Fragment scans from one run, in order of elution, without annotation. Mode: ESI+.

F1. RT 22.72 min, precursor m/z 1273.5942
small peaks [0-10%]: m/z 393.0861, 469.1168, 337.0219, 1018.3917, 453.0574, 691.7319, 669.8060, 168.1651, 160.8840, 122.1472, 404.3638, 241.1606, 243.9010, 893.0538, 364.9802, 297.3617, 245.0041, 673.3759, 1193.9288
mid-size peaks [10-30%]: m/z 637.3068, 525.1808
big peaks [30-100%]: m/z 581.2432

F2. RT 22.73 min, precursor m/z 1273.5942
small peaks [0-10%]: m/z 638.0012, 469.1872
mid-size peaks [10-30%]: m/z 525.2375
big peaks [30-100%]: m/z 637.3466, 581.2908

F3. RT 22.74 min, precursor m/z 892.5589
small peaks [0-10%]: m/z 637.2965, 147.1158, 239.0465, 469.1248, 675.9164, 295.1103, 823.7103, 705.3221, 634.5696, 349.2835, 113.8698, 703.8247, 476.7323, 193.7986, 365.4173, 148.8759, 229.2372
mid-size peaks [10-30%]: m/z 256.2633, 393.0865, 337.0239
big peaks [30-100%]: m/z 581.2430, 525.1814

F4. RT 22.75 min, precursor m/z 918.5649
small peaks [0-10%]: m/z 637.3048, 393.0862, 394.0890, 245.2265, 337.0239, 395.0913, 263.2368, 264.2405, 246.2301, 338.0266, 280.2641, 281.2675, 470.1223, 95.0851
mid-size peaks [10-30%]: m/z 638.3090, 526.1833, 527.1857, 525.1793
big peaks [30-100%]: m/z 582.2458, 583.2482, 581.2429, 639.3116

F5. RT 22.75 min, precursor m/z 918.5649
small peaks [0-10%]: m/z 582.3212, 280.1933, 281.2109, 583.3103, 640.0128, 581.2982, 282.2040, 263.2505, 264.1770
big peaks [30-100%]: m/z 639.3105, 638.3832, 637.3917

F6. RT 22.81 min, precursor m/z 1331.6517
small peaks [0-10%]: m/z 660.4315, 1250.5458, 944.7176
mid-size peaks [10-30%]: m/z 744.1859, 1081.2948, 1240.8324, 1313.5358, 1172.5634, 1244.9552, 864.5595, 1299.7502, 438.4142, 1314.6479, 1013.9654, 1247.2329
big peaks [30-100%]: m/z 1013.3260

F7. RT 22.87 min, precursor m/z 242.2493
small peaks [0-10%]: m/z 130.1043, 113.1230, 196.2332, 126.0113, 199.1869, 170.1848, 144.1823, 171.1208, 97.1022
mid-size peaks [10-30%]: m/z 207.2480, 116.1029, 200.2327, 184.1875, 182.1058, 183.2002
big peaks [30-100%]: m/z 224.1736, 225.2406, 71.0566, 206.2005, 102.0141, 223.2410, 88.1254

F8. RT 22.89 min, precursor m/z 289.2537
small peaks [0-10%]: m/z 149.0811, 163.0850, 135.0531, 189.0893, 205.1559, 187.1176, 175.0964, 121.0339, 173.1005, 201.0976, 181.1241, 233.2208, 261.3179, 161.0820, 145.0998, 203.1312, 215.2240, 159.0766, 109.0544
mid-size peaks [10-30%]: m/z 191.1429, 177.0908
big peaks [30-100%]: m/z 271.2287

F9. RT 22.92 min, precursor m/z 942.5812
small peaks [0-10%]: m/z 637.3045, 239.0466, 147.1169, 295.1095, 95.0852, 289.2530, 121.1010
mid-size peaks [10-30%]: m/z 337.0238, 469.1170
big peaks [30-100%]: m/z 581.2426, 525.1796, 393.0864

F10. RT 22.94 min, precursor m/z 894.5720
small peaks [0-10%]: m/z 527.1850, 525.1801, 660.2897, 258.2684, 393.0860, 494.1157, 394.0904
mid-size peaks [10-30%]: m/z 493.1118, 659.2870, 637.3044, 256.2635, 257.2669, 526.1818
big peaks [30-100%]: m/z 582.2455, 583.2483, 639.3112, 638.3087, 581.2429

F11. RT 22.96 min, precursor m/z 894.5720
small peaks [0-10%]: m/z 583.3405, 582.3390, 659.4170, 256.2373, 581.3633, 257.2227
mid-size peaks [10-30%]: m/z 637.5140
big peaks [30-100%]: m/z 639.3720, 638.4518

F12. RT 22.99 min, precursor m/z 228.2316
small peaks [0-10%]: m/z 133.0804, 171.0508
mid-size peaks [10-30%]: m/z 100.1067, 209.1963, 167.1344, 144.0479, 57.0171, 158.1488, 128.0384, 172.0959, 175.1604, 191.2456, 97.0287
big peaks [30-100%]: m/z 210.1657, 88.0608, 102.1219, 211.2244, 193.2482, 115.9759, 130.1211, 168.0913, 192.1338

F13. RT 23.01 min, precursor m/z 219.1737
small peaks [0-10%]: m/z 159.0450, 151.1194, 173.0461, 176.1531, 83.1033, 145.0833, 97.1034
mid-size peaks [10-30%]: m/z 137.0559, 177.1432, 123.0640, 109.0112, 93.0093, 95.0890, 191.2293, 81.0909
big peaks [30-100%]: m/z 149.0158, 135.0092, 163.1401, 203.0902, 121.0668, 201.1420, 106.9941

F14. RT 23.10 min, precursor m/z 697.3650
small peaks [0-10%]: m/z 582.2595, 577.5195, 660.2972, 455.6606, 385.0813, 111.9204, 454.2584, 204.8104, 114.1376
mid-size peaks [10-30%]: m/z 525.1773, 659.2900
big peaks [30-100%]: m/z 581.2429, 637.3053

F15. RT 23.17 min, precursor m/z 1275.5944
small peaks [0-10%]: m/z 527.2210, 470.1031, 469.2361, 337.0360
mid-size peaks [10-30%]: m/z 581.2610, 583.2770, 526.1818, 525.1959
big peaks [30-100%]: m/z 638.3210, 637.3221, 639.3070, 582.2596

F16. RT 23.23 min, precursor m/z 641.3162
small peaks [0-10%]: m/z 395.0896, 525.1555, 583.2576, 487.3651, 307.2619, 200.1455, 634.9195, 389.9294, 176.9704, 131.0756, 167.1641, 302.6949, 426.2151, 469.0839, 202.7596
mid-size peaks [10-30%]: m/z 529.1940, 528.1860, 641.3082, 396.0933
big peaks [30-100%]: m/z 585.2538, 584.2492

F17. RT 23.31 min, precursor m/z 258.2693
small peaks [0-10%]: m/z 158.1618, 258.2664, 83.1078, 172.2004, 215.2319, 86.0717, 144.1382, 238.2339, 145.0806
mid-size peaks [10-30%]: m/z 117.1061, 201.1618, 131.0775, 173.1110, 187.2410, 100.0520, 159.1694, 130.0726
big peaks [30-100%]: m/z 88.0211, 102.0470, 103.0435, 89.0409, 116.0758

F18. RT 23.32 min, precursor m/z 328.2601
small peaks [0-10%]: m/z 282.2497, 268.2180, 286.2362, 274.2693, 285.1791, 292.1598, 298.3130, 252.2046, 269.2591, 193.0939, 291.3220, 253.2360, 293.2976, 197.0897, 137.1169
mid-size peaks [10-30%]: m/z 311.2349, 256.2445, 273.2115
big peaks [30-100%]: m/z 267.2096, 310.2623, 255.1941, 309.2871

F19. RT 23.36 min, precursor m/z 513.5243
small peaks [0-10%]: m/z 358.2406, 334.8959, 254.7609, 152.0958, 296.0880
big peaks [30-100%]: m/z 257.2667, 256.2634, 258.2697

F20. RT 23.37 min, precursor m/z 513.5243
small peaks [0-10%]: m/z 495.4049
big peaks [30-100%]: m/z 257.2856, 258.2681, 256.2849

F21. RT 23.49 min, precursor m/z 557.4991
small peaks [0-10%]: m/z 283.1101, 177.1117, 540.4774, 258.0652, 189.0323, 297.1235, 301.2198, 350.6990, 227.0457, 245.0963, 324.1814, 502.1474, 265.9796, 108.8765, 236.8001, 241.0645, 357.1690
mid-size peaks [10-30%]: m/z 133.0860, 501.1426, 314.1237
big peaks [30-100%]: m/z 313.1200

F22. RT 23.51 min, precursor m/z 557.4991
small peaks [0-10%]: m/z 428.7285, 502.2757, 499.4812, 483.4469, 523.3957, 527.4728, 500.5558, 480.8448, 541.4873, 482.7378
mid-size peaks [10-30%]: m/z 501.2177, 302.1875, 436.9620, 278.1593, 522.3672, 497.5677, 314.1142
big peaks [30-100%]: m/z 549.0682, 313.2394, 557.4937, 539.4188, 540.5227

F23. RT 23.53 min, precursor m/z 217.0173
small peaks [0-10%]: m/z 129.0114, 135.0885, 121.0046, 85.1198, 160.0820, 157.9815, 156.1924, 158.9363, 111.0740
mid-size peaks [10-30%]: m/z 119.0571, 147.0725, 175.1756, 161.0302, 189.1347, 175.9947, 95.0311, 200.2021
big peaks [30-100%]: m/z 199.0930, 173.0450, 157.0055, 154.9700, 133.0864

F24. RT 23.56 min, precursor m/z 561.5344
small peaks [0-10%]: m/z 256.3186, 525.6793, 461.2761, 352.3758, 281.3515, 307.2293, 473.5134, 282.3353, 516.7242, 431.4770, 487.4988, 515.4853, 553.0590
mid-size peaks [10-30%]: m/z 289.3337, 503.4439, 433.7766, 501.5237, 271.2409, 294.3198
big peaks [30-100%]: m/z 306.2861, 543.4850, 544.5353

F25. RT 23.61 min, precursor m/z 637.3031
small peaks [0-10%]: m/z 393.0865, 394.0898, 337.0237, 470.1202, 338.0271, 469.1170
mid-size peaks [10-30%]: m/z 581.2427, 525.1798
big peaks [30-100%]: m/z 582.2457, 526.1832

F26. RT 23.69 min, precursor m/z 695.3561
mid-size peaks [10-30%]: m/z 414.0646, 148.9462, 395.2514, 92.9297, 125.0890, 230.0366, 96.9945, 127.1412, 92.0295
big peaks [30-100%]: m/z 184.0728, 360.1716, 575.3384, 243.1695, 95.1309

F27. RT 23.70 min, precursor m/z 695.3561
mid-size peaks [10-30%]: m/z 563.6035, 637.6885, 549.5598, 184.0781, 465.4511, 659.3684, 686.7219, 497.6032, 463.4645, 341.0932, 610.5389, 554.4893, 613.7128, 577.5583
big peaks [30-100%]: m/z 677.5723, 635.4929, 440.2628, 678.5092, 676.5734, 439.3246, 597.4830, 651.1703

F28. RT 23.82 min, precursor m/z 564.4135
small peaks [0-10%]: m/z 547.3571, 509.3906, 309.1358, 424.3909, 504.4745, 505.4773, 364.3339, 545.5320, 462.4429, 479.2430, 490.4388, 520.3995, 528.5004
mid-size peaks [10-30%]: m/z 481.3616, 546.4080
big peaks [30-100%]: m/z 480.3756, 508.3816

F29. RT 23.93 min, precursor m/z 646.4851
small peaks [0-10%]: m/z 517.4647, 432.3695, 560.5405, 574.5794, 487.4471, 429.3546, 462.4374, 363.3394, 380.2679, 488.4958, 526.4568, 628.6000, 431.3509, 586.5482, 535.5663
mid-size peaks [10-30%]: m/z 631.5333, 599.5714, 518.4708, 475.4525, 541.5135, 492.3811
big peaks [30-100%]: m/z 534.4309

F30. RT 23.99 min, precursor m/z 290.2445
small peaks [0-10%]: m/z 121.0749, 135.0955, 192.1253, 107.0779, 187.0652, 190.1429, 206.1874, 109.0862, 173.1051, 205.2631, 178.1367, 189.1416, 188.1267, 147.1113
mid-size peaks [10-30%]: m/z 163.0883, 149.0582, 273.2401, 175.0921, 177.1730, 191.2077
big peaks [30-100%]: m/z 272.2148, 271.1977

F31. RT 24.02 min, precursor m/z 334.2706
small peaks [0-10%]: m/z 316.2997, 222.1849, 166.1229, 109.1007, 278.2116, 95.0854, 222.1512
mid-size peaks [10-30%]: m/z 334.2748
big peaks [30-100%]: m/z 304.2610

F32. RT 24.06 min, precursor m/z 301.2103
small peaks [0-10%]: m/z 259.2689, 203.1613, 255.2238, 97.0467, 147.0713, 219.1579
mid-size peaks [10-30%]: m/z 270.3335, 189.1424, 240.2398, 217.1491, 271.3021, 175.1396, 161.0085, 135.0857, 191.1685, 231.1429, 284.1949, 163.1013, 272.9288, 148.9885
big peaks [30-100%]: m/z 283.2907, 245.1077

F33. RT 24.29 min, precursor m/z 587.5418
small peaks [0-10%]: m/z 552.3978, 551.3271, 499.3849, 543.4120, 305.3650, 528.3661, 490.4051, 467.4826, 325.0836, 457.3923
mid-size peaks [10-30%]: m/z 446.8813, 446.2542, 570.4734, 271.1942, 529.5775, 527.4639, 475.2968
big peaks [30-100%]: m/z 306.2258, 282.2159, 569.5079, 289.2763, 370.2336

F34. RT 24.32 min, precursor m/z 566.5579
small peaks [0-10%]: m/z 549.4927, 548.4208, 506.5768, 267.3155, 510.4710, 249.2828, 268.3003, 505.3883, 504.4058, 295.2265, 348.2914, 523.3773, 425.3997, 265.2315, 530.4944, 496.7305, 507.4481, 522.7591
big peaks [30-100%]: m/z 284.2783, 283.2894, 282.2932, 285.3079

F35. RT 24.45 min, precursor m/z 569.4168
small peaks [0-10%]: m/z 428.5056, 552.4816, 509.4659, 481.3713, 495.4558, 525.3749, 429.3145, 497.4583, 533.5075, 286.2559, 511.4067, 325.2350, 322.9904, 437.2599, 489.4565, 484.2624, 510.6591, 537.4904, 363.2818, 453.3581
mid-size peaks [10-30%]: m/z 551.4052
big peaks [30-100%]: m/z 288.2732

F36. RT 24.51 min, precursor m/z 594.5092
small peaks [0-10%]: m/z 248.0991, 265.2527, 362.2034, 234.0830, 247.2423, 109.1010, 264.1807, 95.0853, 149.1328, 123.1167, 135.1169, 97.1009, 128.1070, 114.0912, 257.1730
mid-size peaks [10-30%]: m/z 282.2792, 263.2368, 313.2349, 280.2634, 245.2264
big peaks [30-100%]: m/z 346.2082, 344.1927

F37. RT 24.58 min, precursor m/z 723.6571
small peaks [0-10%]: m/z 441.8884, 344.1954, 184.0726, 603.5373, 663.5605, 694.3510, 408.4212, 329.2548, 278.2956, 196.2450, 457.7417, 170.1658, 511.5449, 327.1846, 643.3346, 103.0082, 232.0597
mid-size peaks [10-30%]: m/z 442.3912
big peaks [30-100%]: m/z 301.2525, 301.7542

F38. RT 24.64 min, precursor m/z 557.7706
mid-size peaks [10-30%]: m/z 446.0742, 321.3547, 408.8266, 442.8476, 473.8963, 394.2372, 101.8876
big peaks [30-100%]: m/z 540.4776, 362.1288, 523.4448, 389.1177

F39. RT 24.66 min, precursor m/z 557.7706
mid-size peaks [10-30%]: m/z 311.2113, 425.2893, 294.2163, 521.3633, 411.4732, 499.4665, 417.3052, 483.3516, 525.4816, 460.3733, 515.3686, 427.4199, 479.4396, 513.4578, 442.3268, 362.1072
big peaks [30-100%]: m/z 540.4922, 539.4071, 541.5892, 497.4268, 522.4394, 498.4177

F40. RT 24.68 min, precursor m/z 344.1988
small peaks [0-10%]: m/z 246.2307, 182.1378, 340.3094, 287.1863, 258.0794
mid-size peaks [10-30%]: m/z 327.3271, 283.3369, 245.1544, 263.2341, 190.0494, 259.2310, 302.2598, 315.2903, 241.2543, 325.3810, 106.0658, 301.2829, 260.1689
big peaks [30-100%]: m/z 280.2964, 217.1770, 326.3668, 218.0918

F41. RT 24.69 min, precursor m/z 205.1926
small peaks [0-10%]: m/z 81.1089, 177.1361, 93.0881, 137.0431, 97.1128, 187.1526, 83.1083, 125.1121
mid-size peaks [10-30%]: m/z 109.0369, 123.0728, 107.0033, 95.0733
big peaks [30-100%]: m/z 135.0424, 149.0779, 121.0008, 163.1055

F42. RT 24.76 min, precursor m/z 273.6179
small peaks [0-10%]: m/z 109.0839, 215.1142, 161.1414, 176.1407, 234.9490, 199.0987, 236.9452
mid-size peaks [10-30%]: m/z 231.0403, 193.7785, 231.8571, 203.0889, 151.0354, 245.2091, 227.1694, 229.1614, 239.1884, 147.1190, 159.0833, 196.1140, 95.0934
big peaks [30-100%]: m/z 255.1375, 256.0429

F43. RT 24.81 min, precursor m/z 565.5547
small peaks [0-10%]: m/z 266.2343, 265.2581, 267.2822, 247.2649
big peaks [30-100%]: m/z 283.2652, 282.2838, 284.2561

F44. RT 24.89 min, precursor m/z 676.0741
small peaks [0-10%]: m/z 163.1472, 149.0971, 394.2730, 113.0273, 503.9179, 111.8687, 155.9268
mid-size peaks [10-30%]: m/z 135.0806, 564.2099
big peaks [30-100%]: m/z 191.1430, 184.0731

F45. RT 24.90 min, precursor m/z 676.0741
mid-size peaks [10-30%]: m/z 564.3451, 616.5794, 619.5064, 615.4530, 394.3213, 535.2672, 632.4396, 486.3448, 378.3196, 545.5220, 617.5980, 334.2538, 587.5402, 640.5395, 191.1039, 499.4171
big peaks [30-100%]: m/z 620.3732, 658.5650, 395.3068, 184.0372, 601.5344, 657.5917

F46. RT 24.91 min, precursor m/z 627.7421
small peaks [0-10%]: m/z 302.9434, 609.4937, 345.1722, 571.2229, 123.1171, 203.1790, 360.9702, 334.2343, 109.1013, 459.7269, 347.1710, 119.0847, 411.0239, 335.8877
mid-size peaks [10-30%]: m/z 346.1865, 341.3050, 346.9920, 364.1996, 345.9918
big peaks [30-100%]: m/z 219.1742, 304.9448, 303.9444

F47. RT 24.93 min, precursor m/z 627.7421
small peaks [0-10%]: m/z 486.7075, 611.2673, 487.5237, 345.2303, 364.2753, 342.3708, 203.1477, 571.3953, 220.1572, 488.3606, 585.5784, 567.5113, 569.5419, 344.3066, 586.3337, 485.7412
mid-size peaks [10-30%]: m/z 346.2316, 610.3646, 341.3163, 609.6653, 347.1920
big peaks [30-100%]: m/z 219.1322

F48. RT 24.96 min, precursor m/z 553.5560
small peaks [0-10%]: m/z 535.4587, 266.2067, 267.1663, 493.3218, 335.2660, 536.4516, 265.2047, 481.3911, 517.4677, 495.4234, 479.3274, 413.1222
mid-size peaks [10-30%]: m/z 272.2239
big peaks [30-100%]: m/z 283.2438, 284.2298, 271.2404, 282.2700, 270.2560

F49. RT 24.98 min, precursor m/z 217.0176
small peaks [0-10%]: m/z 111.0624, 157.9811, 107.0721, 109.0303, 198.1779, 85.0408, 135.1247, 184.0114, 93.0369, 163.0471, 119.0825, 103.0180
mid-size peaks [10-30%]: m/z 189.1031, 161.1498, 147.0078, 133.0396, 128.8615
big peaks [30-100%]: m/z 199.0997, 154.9762, 157.0376, 173.0378, 174.9791

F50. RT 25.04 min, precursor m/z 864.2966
small peaks [0-10%]: m/z 680.7552, 818.3825, 663.6467, 620.5227, 657.2374, 725.1224, 591.8420
mid-size peaks [10-30%]: m/z 776.6488, 804.7379, 777.7007, 752.8624, 582.7570, 828.7188, 847.7777, 583.6283, 653.7195, 725.7685, 779.3308
big peaks [30-100%]: m/z 679.7656, 846.7010, 763.6692, 845.8017

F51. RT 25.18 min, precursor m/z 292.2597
small peaks [0-10%]: m/z 256.3244, 247.2225, 194.1606, 151.0961, 152.1672, 170.0486, 196.1287, 234.1739, 177.1214, 232.9863, 257.2326
mid-size peaks [10-30%]: m/z 250.2566, 123.0585, 264.2931, 163.0011, 166.1931, 95.0678, 239.1928, 236.1686
big peaks [30-100%]: m/z 274.1793, 275.2327, 222.0687

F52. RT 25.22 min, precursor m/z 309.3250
small peaks [0-10%]: m/z 207.1798, 111.0358, 94.9690, 251.2231, 137.1050, 249.1777, 225.1614, 97.1188, 282.3383, 239.2383, 193.1739, 274.3263, 281.2834, 231.1703
mid-size peaks [10-30%]: m/z 165.1101, 151.1120, 273.2113, 263.2869, 292.2590, 109.0798, 123.0745
big peaks [30-100%]: m/z 291.1968

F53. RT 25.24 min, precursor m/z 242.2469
small peaks [0-10%]: m/z 223.2154, 88.0690, 200.2083, 116.0762, 183.1403, 182.2187, 184.1424, 171.2032, 130.1403, 95.1004, 123.1670, 84.1089, 97.0812, 129.1471, 128.0862, 196.0898, 125.1636
mid-size peaks [10-30%]: m/z 207.2503, 102.0442
big peaks [30-100%]: m/z 224.1671, 225.1292, 206.1325

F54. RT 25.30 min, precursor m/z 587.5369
small peaks [0-10%]: m/z 341.2054, 301.6703, 476.0189, 173.1583, 494.6692, 124.9422, 159.8789, 333.1085, 184.1756
big peaks [30-100%]: m/z 531.2640

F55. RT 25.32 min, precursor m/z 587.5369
small peaks [0-10%]: m/z 451.8178, 551.4625, 572.3633, 513.4306, 289.2664, 543.5556, 452.4818, 528.5969, 552.4146, 561.8095, 515.5502, 447.3703
mid-size peaks [10-30%]: m/z 446.5276, 570.5167, 527.4355, 282.2378, 370.2563, 529.5693
big peaks [30-100%]: m/z 531.2700, 569.4713, 306.2479, 532.2775

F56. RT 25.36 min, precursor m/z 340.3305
small peaks [0-10%]: m/z 298.1965, 309.3499, 280.2556, 269.2363, 200.1674, 266.2940, 267.1886, 248.2430, 304.3098, 256.2336, 270.2649, 284.2841, 325.0612, 265.3038, 150.1398, 282.3048, 279.3479, 163.1845, 111.0308
mid-size peaks [10-30%]: m/z 323.2908, 312.3633
big peaks [30-100%]: m/z 322.3096

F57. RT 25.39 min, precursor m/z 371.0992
small peaks [0-10%]: m/z 149.0450, 299.0617, 335.2014, 268.9781, 339.0386, 116.9679, 217.1223, 106.0863, 91.0571, 268.9499, 223.0629, 342.3633, 282.3147
mid-size peaks [10-30%]: m/z 195.0361, 281.0512
big peaks [30-100%]: m/z 285.0099, 355.0699, 266.9991

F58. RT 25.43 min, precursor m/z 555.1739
small peaks [0-10%]: m/z 520.4796, 273.3402, 546.9810, 524.9867, 311.2612, 414.9648, 519.7856, 437.5131, 286.3018, 235.0910
mid-size peaks [10-30%]: m/z 283.3091, 495.4057, 372.1645, 272.3242, 282.2793, 536.5488, 285.3554, 481.1408
big peaks [30-100%]: m/z 537.4586, 538.4811, 284.2397, 414.3353

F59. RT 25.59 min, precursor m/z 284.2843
small peaks [0-10%]: m/z 249.2176, 199.1759, 164.1099, 150.0891, 247.3018, 178.1093, 227.1786, 213.1553, 156.0870, 185.1333, 114.0261, 192.1540, 136.0249, 97.0535, 142.0646, 129.0566, 128.0398, 171.1072, 143.0603
mid-size peaks [10-30%]: m/z 267.2163
big peaks [30-100%]: m/z 266.2369, 248.2332

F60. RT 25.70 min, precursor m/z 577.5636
small peaks [0-10%]: m/z 568.9724, 265.3221, 442.1983, 291.3093, 270.2279, 541.5927, 445.4593, 503.4992, 360.2559, 520.5323, 519.4941, 515.5850, 295.2681, 436.9219, 518.5197
mid-size peaks [10-30%]: m/z 308.3490, 517.4992, 282.3024, 436.2127, 560.5488
big peaks [30-100%]: m/z 296.2949, 559.5464

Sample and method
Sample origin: Homo sapiens
Acquired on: LTQ Orbitrap Velos
Study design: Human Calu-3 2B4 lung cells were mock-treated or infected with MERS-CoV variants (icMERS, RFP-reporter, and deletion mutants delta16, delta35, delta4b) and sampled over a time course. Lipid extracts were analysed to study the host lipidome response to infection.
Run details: treatment: MERS-CoV delta35 mutant infection; time: 18 hours; method: lipidomics, positive mode; material: Calu-3 2B4 cells
Dataset: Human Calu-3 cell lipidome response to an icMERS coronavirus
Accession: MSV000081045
